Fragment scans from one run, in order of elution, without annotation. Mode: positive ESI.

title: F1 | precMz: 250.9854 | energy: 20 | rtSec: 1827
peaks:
196.9651 = 650
223.9760 = 966
241.9862 = 1000
250.9880 = 474

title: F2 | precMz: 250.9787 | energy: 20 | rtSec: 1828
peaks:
196.9660 = 647
223.9766 = 1000
241.9867 = 746

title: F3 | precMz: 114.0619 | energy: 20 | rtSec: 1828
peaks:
70.0655 = 1000

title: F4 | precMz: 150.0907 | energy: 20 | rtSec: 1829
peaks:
150.0914 = 1000

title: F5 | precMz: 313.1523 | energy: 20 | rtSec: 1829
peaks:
91.0546 = 1000
149.0233 = 403

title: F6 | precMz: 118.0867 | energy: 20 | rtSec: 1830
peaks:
72.0807 = 1000

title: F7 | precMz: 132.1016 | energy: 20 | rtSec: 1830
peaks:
86.0964 = 1000

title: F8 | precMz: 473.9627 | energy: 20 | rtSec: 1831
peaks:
464.9592 = 661
473.9597 = 1000

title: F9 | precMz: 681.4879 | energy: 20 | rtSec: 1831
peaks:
607.3936 = 213
663.4521 = 1000
664.4567 = 441
665.4603 = 136

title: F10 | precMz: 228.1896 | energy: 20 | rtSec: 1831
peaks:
67.0544 = 359
69.0696 = 311
81.0698 = 442
83.0858 = 433
95.0855 = 1000
97.1007 = 281
109.1019 = 446

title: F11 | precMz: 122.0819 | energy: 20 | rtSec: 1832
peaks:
122.0966 = 1000

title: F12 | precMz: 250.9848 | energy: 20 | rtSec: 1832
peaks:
196.9656 = 399
223.9752 = 1000
241.9868 = 841
250.9872 = 572

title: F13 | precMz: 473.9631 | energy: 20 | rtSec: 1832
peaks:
464.9589 = 1000
473.9579 = 792

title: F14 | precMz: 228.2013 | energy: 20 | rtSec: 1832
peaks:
67.0550 = 381
81.0704 = 468
95.0859 = 1000
109.1016 = 420

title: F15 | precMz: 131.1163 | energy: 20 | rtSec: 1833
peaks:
86.0957 = 1000

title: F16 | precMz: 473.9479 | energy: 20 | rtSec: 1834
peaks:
464.9523 = 1000

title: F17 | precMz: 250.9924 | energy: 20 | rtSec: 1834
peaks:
196.9659 = 442
223.9762 = 1000
241.9860 = 548

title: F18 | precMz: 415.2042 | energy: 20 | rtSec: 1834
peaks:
119.0863 = 1000

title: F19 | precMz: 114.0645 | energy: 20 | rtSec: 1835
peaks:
70.0647 = 625
114.0654 = 1000

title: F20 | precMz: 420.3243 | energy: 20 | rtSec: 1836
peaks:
171.1380 = 1000

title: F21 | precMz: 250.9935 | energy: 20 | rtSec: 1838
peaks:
196.9652 = 792
223.9752 = 1000
241.9858 = 723

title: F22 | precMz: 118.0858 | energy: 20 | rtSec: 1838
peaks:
72.0804 = 1000

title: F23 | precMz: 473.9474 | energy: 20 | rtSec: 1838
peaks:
464.9565 = 1000

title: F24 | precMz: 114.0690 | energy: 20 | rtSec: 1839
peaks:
70.0654 = 1000
114.0664 = 986

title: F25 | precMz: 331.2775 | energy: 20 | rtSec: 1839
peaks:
91.0536 = 1000

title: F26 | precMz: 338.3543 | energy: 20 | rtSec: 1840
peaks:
338.3405 = 1000

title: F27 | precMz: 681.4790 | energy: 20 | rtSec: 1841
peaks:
607.3931 = 254
663.4548 = 1000
664.4599 = 587

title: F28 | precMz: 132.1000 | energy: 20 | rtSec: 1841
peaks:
86.0961 = 1000

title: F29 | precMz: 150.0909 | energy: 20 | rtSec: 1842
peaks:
150.0925 = 1000

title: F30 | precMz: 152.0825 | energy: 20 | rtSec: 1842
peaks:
150.0910 = 1000

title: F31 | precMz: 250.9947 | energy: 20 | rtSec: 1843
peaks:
196.9654 = 718
223.9769 = 1000
241.9884 = 885

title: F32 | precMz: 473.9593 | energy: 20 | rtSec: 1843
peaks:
464.9567 = 914
473.9600 = 1000

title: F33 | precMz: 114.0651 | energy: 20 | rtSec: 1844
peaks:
70.0654 = 938
114.0659 = 1000

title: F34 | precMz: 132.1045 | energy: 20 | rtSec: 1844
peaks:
86.0967 = 1000

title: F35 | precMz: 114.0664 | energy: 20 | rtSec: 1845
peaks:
70.0650 = 619
114.0674 = 1000

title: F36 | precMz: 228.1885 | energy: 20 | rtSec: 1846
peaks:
67.0543 = 405
69.0703 = 282
81.0694 = 389
83.0852 = 645
95.0852 = 1000
109.1013 = 626

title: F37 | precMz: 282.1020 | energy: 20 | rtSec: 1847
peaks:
265.0038 = 1000

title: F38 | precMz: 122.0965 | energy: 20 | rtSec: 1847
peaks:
122.0968 = 1000

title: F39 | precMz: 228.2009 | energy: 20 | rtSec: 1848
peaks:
81.0698 = 605
83.0854 = 490
95.0849 = 1000
109.1011 = 523

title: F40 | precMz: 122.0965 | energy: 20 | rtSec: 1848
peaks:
122.0960 = 1000

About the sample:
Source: Homo sapiens
MS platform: Bruker Impact II QqTOF
Preparation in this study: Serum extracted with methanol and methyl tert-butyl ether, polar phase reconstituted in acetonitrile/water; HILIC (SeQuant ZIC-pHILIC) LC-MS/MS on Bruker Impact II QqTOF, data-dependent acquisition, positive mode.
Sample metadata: method: HILIC; SeQuant ZIC-pHILIC Column; Bruker Impact II QqTOF; clinical group: decompensated NAFLD-related cirrhosis; material: serum; chromatography: HILIC; SeQuant ZIC-pHILIC Column
Title: Cirrhosis-related metabolomics study
